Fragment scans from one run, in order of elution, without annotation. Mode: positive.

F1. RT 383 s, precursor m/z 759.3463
86.0978, 4 / 125.0001, 9 / 166.0626, 1 / 184.0733, 100 /
184.8508, 3 / 184.8638, 5 / 184.9598, 8 / 185.0753, 30 /
185.7866, 1 / 185.9721, 1 / 186.1062, 2 / 186.7719, 1 /
496.3385, 3 / 497.3422, 4 / 503.3308, 2 / 576.5048, 2 /
757.1416, 19 / 757.6662, 1

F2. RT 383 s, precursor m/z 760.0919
86.0977, 2 / 125.0000, 5 / 184.0735, 100 / 185.0764, 29 /
186.0778, 7 / 757.1368, 2 / 758.1361, 3

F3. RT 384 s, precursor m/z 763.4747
124.9991, 6 / 184.0737, 100 / 185.0768, 33 / 186.0778, 17 /
187.0796, 4 / 188.0831, 2 / 575.5099, 1 / 577.5087, 1 /
579.5286, 1 / 601.5489, 1 / 622.4833, 2 / 623.5057, 1 /
720.4699, 1 / 759.5713, 26 / 760.5752, 62

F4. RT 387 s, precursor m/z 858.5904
184.0732, 24 / 758.5668, 3 / 785.5902, 1 / 817.9645, 1 /
820.5839, 45 / 858.5994, 100

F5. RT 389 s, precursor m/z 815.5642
184.0729, 9 / 313.2737, 9 / 478.3255, 3 / 502.3319, 3 /
504.3427, 5 / 505.3433, 1 / 526.3248, 2 / 528.3459, 3 /
599.5007, 100 / 599.9735, 2 / 601.5188, 1 / 625.5256, 1 /
740.5197, 64 / 756.4946, 2 / 784.5743, 1 / 798.5241, 1 /
807.5785, 1 / 808.5729, 3

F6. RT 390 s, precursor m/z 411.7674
57.0758, 2 / 59.0513, 2 / 86.0977, 4 / 124.9986, 7 /
163.0147, 4 / 175.1294, 6 / 216.9753, 9 / 257.1006, 2 /
319.1927, 10 / 321.2077, 3 / 337.2085, 49 / 339.2166, 19 /
345.2095, 100 / 363.2178, 31 / 381.2399, 9 / 395.2666, 9

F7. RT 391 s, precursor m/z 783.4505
184.0734, 100 / 185.0757, 9 / 781.0583, 3

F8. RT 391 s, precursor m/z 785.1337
86.0978, 3 / 125.0000, 8 / 184.0733, 100 / 184.8508, 2 /
184.8647, 2 / 184.9604, 4 / 185.0755, 17 / 496.3383, 2 /
782.0695, 3 / 783.0716, 9 / 783.5718, 4

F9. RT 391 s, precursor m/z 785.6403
86.0978, 3 / 125.0002, 8 / 184.0731, 100 / 184.8511, 3 /
184.8644, 4 / 184.9601, 7 / 185.0753, 32 / 496.3368, 2 /
497.3413, 2 / 602.5197, 2 / 783.0719, 20

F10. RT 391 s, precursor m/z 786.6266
124.9999, 4 / 184.0734, 100 / 185.0763, 43 / 186.0778, 18 /
784.0709, 10

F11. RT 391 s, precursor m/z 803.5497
184.0729, 24 / 478.3253, 2 / 502.3271, 1 / 528.3427, 3 /
550.3289, 1 / 601.5161, 1 / 605.5486, 1 / 649.5130, 11 /
786.5861, 3 / 788.0370, 1 / 790.5719, 100

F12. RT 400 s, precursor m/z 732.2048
124.9997, 2 / 184.0735, 100 / 185.0762, 12 / 714.5969, 2 /
718.5728, 6 / 730.2640, 2

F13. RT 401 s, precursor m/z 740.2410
184.0736, 31 / 185.0766, 9 / 186.0778, 4 / 599.5040, 5 /
735.5668, 1 / 736.5734, 100

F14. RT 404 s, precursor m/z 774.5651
184.0729, 14 / 185.0757, 2 / 186.0766, 1 / 292.2993, 1 /
385.2729, 24 / 390.2755, 11 / 508.2794, 2 / 633.5207, 7 /
756.5296, 1 / 760.5814, 3 / 772.0881, 1 / 774.5742, 100

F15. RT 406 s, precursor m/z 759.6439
124.9997, 2 / 184.0737, 100 / 185.0766, 12 / 186.0775, 2 /
757.1400, 1 / 757.6207, 8

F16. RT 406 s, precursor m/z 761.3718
86.0976, 3 / 124.9998, 8 / 184.0729, 100 / 184.8506, 3 /
184.8630, 4 / 184.9596, 6 / 185.0752, 29 / 185.7807, 1 /
186.1733, 1 / 496.3380, 3 / 497.3409, 3 / 505.3448, 1 /
578.5204, 2 / 759.1487, 18 / 759.5739, 2

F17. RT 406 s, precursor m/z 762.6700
86.0976, 2 / 125.0001, 4 / 184.0736, 100 / 185.0764, 45 /
186.0781, 22 / 497.3433, 1 / 760.1502, 10

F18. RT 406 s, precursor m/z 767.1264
124.9999, 3 / 184.0733, 100 / 185.0763, 26 / 186.0780, 11 /
480.3418, 1 / 498.3453, 1 / 506.3600, 1 / 579.5284, 2 /
625.5202, 2 / 626.5192, 6 / 707.5030, 1 / 762.5906, 70 /
765.1140, 1

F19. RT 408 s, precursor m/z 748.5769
184.0735, 58 / 185.0760, 5 / 385.2741, 2 / 745.5950, 94 /
748.5839, 100

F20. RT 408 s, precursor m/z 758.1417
124.9995, 2 / 184.0736, 100 / 185.0760, 4 / 745.5928, 2 /
748.5832, 7 / 756.1445, 2

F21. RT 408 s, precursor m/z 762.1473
86.0976, 2 / 124.9998, 4 / 184.0733, 100 / 185.0763, 27 /
186.0777, 6 / 758.5708, 3 / 759.1439, 2 / 760.1483, 3

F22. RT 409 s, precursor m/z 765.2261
124.9992, 4 / 184.0733, 100 / 185.0758, 40 / 186.0777, 16 /
187.0796, 2 / 579.5301, 3 / 580.5366, 18 / 761.5851, 27 /
762.5899, 85

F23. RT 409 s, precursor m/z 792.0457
124.9992, 2 / 184.0730, 100 / 526.3270, 1 / 578.5190, 1 /
600.5001, 4 / 607.5656, 2 / 651.5339, 13 / 724.4959, 4 /
733.5072, 2 / 765.6187, 1 / 783.6298, 51 / 790.0483, 2 /
790.0892, 1

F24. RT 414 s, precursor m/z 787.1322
86.0975, 3 / 124.9997, 7 / 184.0728, 100 / 184.8506, 2 /
184.8641, 1 / 184.9601, 4 / 185.0752, 16 / 524.3679, 2 /
525.3712, 1 / 784.0761, 3 / 785.0786, 7

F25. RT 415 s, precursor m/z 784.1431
124.9993, 2 / 184.0729, 100 / 185.0752, 4 / 615.5222, 1 /
756.5878, 61 / 782.0725, 2

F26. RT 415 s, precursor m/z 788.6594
86.0977, 2 / 124.9994, 5 / 184.0727, 100 / 184.9601, 2 /
185.0754, 43 / 186.0772, 23 / 525.3718, 2 / 784.5837, 8 /
786.0774, 12

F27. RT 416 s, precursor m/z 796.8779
184.0726, 51 / 185.0762, 5 / 186.0762, 2 / 341.3066, 1 /
607.5637, 5 / 651.5323, 100 / 786.5952, 12 / 787.6019, 16 /
788.6039, 16 / 789.6073, 11 / 790.6144, 1 / 792.5564, 65

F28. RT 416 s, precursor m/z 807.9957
146.9802, 2 / 184.0728, 62 / 185.0764, 5 / 603.5307, 4 /
607.5626, 2 / 625.5134, 15 / 651.5349, 8 / 655.5522, 1 /
749.5049, 17 / 786.5975, 55 / 787.6024, 71 / 788.6035, 26 /
789.6107, 5 / 792.5546, 5 / 792.5965, 3 / 796.6146, 100 /
797.6152, 6 / 805.9850, 1

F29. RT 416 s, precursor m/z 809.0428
124.9988, 2 / 146.9809, 2 / 184.0733, 100 / 603.5342, 3 /
604.5371, 1 / 625.5134, 11 / 626.5176, 5 / 749.5072, 12 /
750.5126, 6 / 786.5979, 13 / 787.6021, 15 / 788.6031, 6 /
789.5959, 2 / 791.6400, 3 / 796.6149, 5 / 807.0627, 2

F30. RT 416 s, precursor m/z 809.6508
124.9997, 1 / 184.0735, 32 / 625.5135, 1 / 626.5189, 2 /
749.5068, 1 / 750.5101, 2 / 786.6000, 1 / 791.6415, 1 /
807.0560, 1 / 809.6476, 100

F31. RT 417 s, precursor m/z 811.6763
86.0976, 2 / 125.0001, 5 / 184.0735, 100 / 184.9607, 4 /
185.0762, 29 / 524.3692, 2 / 525.3734, 2 / 809.0048, 14 /
809.6456, 3

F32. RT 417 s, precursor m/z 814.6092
184.0729, 16 / 185.0759, 5 / 186.0774, 4 / 187.0803, 1 /
758.5651, 2 / 812.6026, 1 / 814.6147, 100

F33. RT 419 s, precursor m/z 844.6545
184.0725, 18 / 185.0757, 1 / 786.5984, 100 / 790.6091, 23

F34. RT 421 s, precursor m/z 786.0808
86.0977, 3 / 124.9998, 8 / 166.0623, 1 / 184.0729, 100 /
184.8506, 3 / 184.8636, 5 / 184.9596, 8 / 185.0656, 7 /
185.1668, 5 / 186.0006, 1 / 187.1412, 1 / 502.3264, 3 /
506.3568, 2 / 524.3693, 7 / 603.5319, 3 / 774.5960, 3 /
784.0798, 23

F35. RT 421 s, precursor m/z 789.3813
184.0734, 100 / 185.0761, 29 / 186.0774, 19 / 786.5978, 14 /
787.0786, 5

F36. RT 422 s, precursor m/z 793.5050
184.0723, 38 / 185.0749, 8 / 186.0759, 4 / 187.0828, 2 /
604.5334, 2 / 608.5555, 4 / 610.5485, 2 / 650.5139, 5 /
651.5292, 7 / 652.5350, 55 / 734.5386, 10 / 748.4879, 3 /
786.5925, 10 / 787.6058, 5 / 789.6050, 30 / 790.6073, 3 /
791.5457, 22 / 791.6111, 100

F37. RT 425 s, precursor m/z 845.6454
184.0729, 22 / 185.0765, 3 / 775.6017, 37 / 786.5973, 7 /
787.6029, 100 / 845.6488, 30

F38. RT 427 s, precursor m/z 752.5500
184.0738, 13 / 279.2673, 1 / 337.2744, 1 / 363.2896, 11 /
364.2606, 9 / 389.3052, 25 / 390.2766, 6 / 438.2951, 1 /
480.3443, 1 / 486.2953, 1 / 504.3457, 1 / 512.3132, 2 /
603.5344, 47 / 611.5394, 21 / 734.5464, 1 / 744.5892, 24 /
750.1473, 1 / 752.5587, 100

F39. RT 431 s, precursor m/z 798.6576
184.0729, 100 / 185.0759, 15 / 186.0768, 4 / 755.4941, 3 /
796.6154, 61

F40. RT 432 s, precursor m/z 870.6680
184.0730, 13 / 810.5972, 16 / 812.6144, 100 / 870.6647, 23

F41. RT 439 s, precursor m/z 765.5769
184.0730, 100 / 185.0759, 35 / 186.0774, 22 / 579.5326, 4 /
580.5354, 5

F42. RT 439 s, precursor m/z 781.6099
184.0723, 12 / 185.0761, 4 / 186.0777, 2 / 598.5519, 9 /
612.5409, 1 / 640.5685, 8 / 722.5434, 17 / 764.6048, 1 /
765.6066, 72 / 781.6131, 100

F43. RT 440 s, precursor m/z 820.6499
184.0733, 100 / 762.5983, 96 / 800.6156, 68 / 807.6340, 5

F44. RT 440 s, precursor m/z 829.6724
184.0732, 30 / 385.2750, 1 / 386.2776, 1 / 762.6007, 26 /
771.6057, 7 / 774.5732, 1 / 807.6337, 3 / 820.6202, 100 /
829.6720, 54

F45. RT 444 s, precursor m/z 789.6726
86.0975, 2 / 124.9996, 5 / 184.0727, 100 / 184.9603, 4 /
185.0755, 35 / 387.2880, 3 / 525.3727, 2 / 778.5715, 6 /
787.0883, 15

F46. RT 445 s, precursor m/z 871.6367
184.0727, 36 / 219.1730, 4 / 784.5192, 2 / 788.6144, 14 /
798.5378, 1 / 811.6010, 1 / 813.6195, 6 / 813.6660, 5 /
838.6274, 100 / 854.5985, 3 / 871.6345, 9

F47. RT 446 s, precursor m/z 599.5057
95.0868, 1 / 211.2050, 1 / 263.2325, 1 / 285.2413, 13 /
313.2722, 19 / 339.2855, 1 / 487.3248, 1 / 494.4274, 1 /
523.4702, 87 / 541.4058, 2 / 541.4755, 1 / 543.4851, 1 /
558.4154, 1 / 558.5084, 5 / 558.5300, 1 / 564.4961, 1 /
564.5150, 1 / 599.5007, 100

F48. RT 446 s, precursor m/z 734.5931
125.0001, 1 / 184.0723, 28 / 311.2910, 1 / 313.2723, 1 /
369.3520, 1 / 523.4684, 2 / 537.5217, 1 / 593.5491, 1 /
599.5005, 16 / 732.2567, 1 / 734.5919, 100

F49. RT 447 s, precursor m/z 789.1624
124.9998, 3 / 184.0735, 100 / 185.0760, 15 / 786.6035, 2 /
786.6476, 2 / 787.0828, 5

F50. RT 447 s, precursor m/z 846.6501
184.0727, 26 / 185.0754, 2 / 788.6130, 100 / 789.6161, 16 /
846.6421, 52

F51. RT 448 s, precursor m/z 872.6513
184.0727, 31 / 219.1739, 1 / 785.6514, 2 / 788.6104, 84 /
789.6179, 4 / 813.5645, 1 / 814.6263, 50 / 846.6377, 33 /
872.6487, 100

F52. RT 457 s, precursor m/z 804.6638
184.0723, 19 / 185.0761, 3 / 186.0774, 1 / 387.2892, 1 /
413.2646, 3 / 414.2678, 3 / 612.5645, 18 / 621.4837, 6 /
663.5776, 1 / 736.5594, 34 / 745.4772, 6 / 746.6045, 7 /
773.6471, 1 / 788.6124, 2 / 794.6183, 1 / 795.6290, 100 /
799.6772, 1

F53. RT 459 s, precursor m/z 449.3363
59.0614, 98 / 59.0749, 17 / 59.0880, 4 / 149.0240, 49 /
167.0362, 11 / 180.9609, 12 / 250.1958, 10 / 262.2636, 4 /
263.2542, 4 / 279.1599, 4 / 391.2846, 82 / 436.3368, 63 /
436.4547, 5 / 449.3357, 100

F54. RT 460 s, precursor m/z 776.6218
184.0730, 32 / 185.0757, 4 / 186.0777, 3 / 339.2897, 2 /
385.2762, 2 / 439.2016, 1 / 495.2661, 2 / 551.3216, 2 /
607.3869, 3 / 611.4024, 1 / 649.5215, 3 / 663.4481, 4 /
667.4635, 3 / 684.5612, 3 / 685.4357, 2 / 716.4641, 1 /
774.1411, 1 / 776.6162, 100

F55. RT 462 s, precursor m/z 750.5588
88.1129, 12 / 184.0733, 2 / 185.0773, 1 / 580.5345, 2 /
663.4554, 1 / 665.5073, 1 / 685.4271, 4 / 721.5026, 46 /
721.5842, 1 / 748.1522, 1 / 750.5555, 100

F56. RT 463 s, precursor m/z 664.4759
239.2382, 2 / 263.2334, 2 / 309.2770, 4 / 311.2952, 6 /
313.2699, 2 / 384.1456, 3 / 439.2023, 5 / 440.2077, 5 /
495.2602, 8 / 496.2672, 24 / 551.3284, 7 / 552.3314, 33 /
575.3406, 3 / 575.5006, 100 / 607.3889, 10 / 608.3933, 50 /
646.6062, 2 / 647.5478, 2

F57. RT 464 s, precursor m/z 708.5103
339.2897, 11 / 387.2876, 8 / 495.2655, 14 / 496.2717, 12 /
551.3302, 22 / 552.3322, 11 / 575.4981, 11 / 607.3832, 22 /
608.3954, 15 / 651.5320, 26 / 663.4543, 45 / 663.4841, 5 /
664.4536, 48 / 664.6194, 15 / 669.5403, 33 / 686.4355, 33 /
686.5658, 31 / 708.5067, 100

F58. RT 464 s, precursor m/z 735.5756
184.0726, 9 / 439.2092, 7 / 495.2622, 34 / 495.3001, 9 /
551.3279, 34 / 552.3217, 7 / 607.3896, 49 / 608.3978, 10 /
651.5334, 20 / 663.4509, 93 / 664.4571, 26 / 664.6260, 10 /
669.5538, 12 / 686.4128, 11 / 686.4419, 30 / 686.5637, 14 /
708.5068, 100 / 735.5735, 42

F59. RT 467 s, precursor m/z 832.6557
184.0728, 3 / 612.6083, 2 / 626.5834, 27 / 630.6170, 3 /
670.6324, 2 / 750.5746, 47 / 773.5042, 1 / 774.6354, 15 /
809.5803, 2 / 809.6484, 100

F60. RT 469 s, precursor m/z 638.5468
283.2616, 4 / 311.2942, 4 / 337.2733, 3 / 338.2755, 7 /
339.2841, 8 / 340.2909, 8 / 341.2943, 4 / 601.5157, 40 /
602.5194, 4 / 603.5234, 100 / 621.5336, 8

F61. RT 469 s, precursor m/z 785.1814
184.0719, 82 / 185.0751, 4 / 263.2398, 2 / 283.2605, 2 /
311.2941, 5 / 337.2705, 3 / 338.2760, 6 / 339.2863, 6 /
340.2926, 6 / 341.2947, 6 / 601.5223, 7 / 602.5193, 5 /
603.5226, 100 / 621.5338, 7 / 638.5629, 17 / 638.6038, 29 /
783.0646, 4 / 783.5659, 2

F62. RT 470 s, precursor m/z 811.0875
184.0725, 49 / 185.0761, 5 / 186.0764, 3 / 626.5835, 5 /
627.5850, 20 / 628.5870, 7 / 652.5967, 1 / 750.5767, 4 /
751.5762, 30 / 752.5195, 1 / 752.5808, 14 / 776.5928, 3 /
786.5934, 1 / 787.6669, 8 / 790.6691, 100

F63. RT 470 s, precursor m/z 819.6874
184.0727, 14 / 604.5975, 3 / 612.6049, 3 / 627.5847, 9 /
628.5911, 2 / 630.6146, 3 / 636.6207, 3 / 750.5802, 2 /
751.5763, 11 / 752.5791, 6 / 760.6149, 8 / 761.5864, 6 /
787.6689, 2 / 809.6508, 3 / 810.6506, 28 / 811.6036, 12 /
811.6587, 28 / 819.6887, 100

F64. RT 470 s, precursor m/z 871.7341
184.0726, 15 / 811.6548, 3 / 812.5640, 1 / 813.6813, 100 /
819.6487, 8 / 820.1528, 4 / 871.7330, 13

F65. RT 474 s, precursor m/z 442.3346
59.0517, 2 / 117.0940, 4 / 157.0995, 5 / 161.1004, 2 /
175.1345, 4 / 365.3150, 4 / 383.3308, 100 / 383.3623, 2 /
425.3121, 28 / 442.3344, 12

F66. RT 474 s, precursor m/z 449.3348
59.0620, 47 / 59.0725, 13 / 383.3317, 100 / 383.3651, 5 /
425.3127, 19 / 442.3314, 52 / 449.3387, 44

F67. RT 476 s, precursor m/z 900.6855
184.0733, 14 / 689.5837, 1 / 813.5760, 5 / 813.6832, 6 /
814.6863, 10 / 850.6719, 1 / 872.6483, 19 / 872.7510, 1 /
900.6835, 100

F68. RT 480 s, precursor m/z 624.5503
135.1167, 1 / 239.2384, 1 / 247.2383, 1 / 257.2479, 2 /
265.2516, 3 / 313.2731, 54 / 325.2757, 1 / 327.2910, 3 /
337.2751, 2 / 339.2886, 54 / 577.5170, 100 / 589.5168, 32 /
595.5264, 3 / 607.5281, 1 / 612.5538, 7 / 624.5537, 5

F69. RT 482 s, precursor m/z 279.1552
98.9753, 68 / 116.9856, 20 / 134.9966, 11 / 149.0232, 100 /
158.9990, 10 / 159.0316, 14 / 167.0333, 6 / 171.0330, 6 /
177.0066, 32 / 177.0435, 37 / 195.0166, 48 / 195.0540, 23 /
201.0468, 16 / 209.0331, 8 / 219.0562, 48 / 237.0308, 10 /
237.0652, 11 / 237.1015, 7

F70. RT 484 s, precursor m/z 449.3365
59.0637, 27 / 189.0130, 1 / 301.1411, 9 / 411.9409, 3 /
413.2631, 100 / 449.3301, 10

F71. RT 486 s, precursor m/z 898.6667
184.0735, 7 / 693.6163, 1 / 715.5985, 4 / 839.5910, 15 /
876.6812, 40 / 898.6654, 100

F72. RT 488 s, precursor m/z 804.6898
184.0729, 18 / 185.0755, 7 / 186.0773, 4 / 187.0777, 1 /
311.2931, 2 / 369.3509, 2 / 413.2639, 1 / 414.2685, 1 /
577.5151, 1 / 621.4815, 1 / 643.5222, 1 / 666.6362, 11 /
738.6092, 2 / 745.4772, 1 / 769.6270, 1 / 786.6865, 1 /
801.6832, 1 / 804.6908, 100

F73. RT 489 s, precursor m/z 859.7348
184.0726, 18 / 801.6811, 89 / 804.6846, 1 / 820.6584, 100 /
821.1596, 2 / 859.7241, 32

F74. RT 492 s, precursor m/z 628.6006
262.2520, 8 / 264.2681, 6 / 327.2876, 1 / 328.2892, 1 /
340.2910, 1 / 341.2978, 1 / 419.3482, 16 / 439.3827, 2 /
475.4074, 9 / 531.4796, 2 / 548.5024, 7 / 576.3731, 2 /
576.5335, 100 / 593.5385, 5 / 610.5852, 3 / 628.6003, 39

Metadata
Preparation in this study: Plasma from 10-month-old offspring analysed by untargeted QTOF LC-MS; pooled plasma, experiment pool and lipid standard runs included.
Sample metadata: run type: pooled QC
Title: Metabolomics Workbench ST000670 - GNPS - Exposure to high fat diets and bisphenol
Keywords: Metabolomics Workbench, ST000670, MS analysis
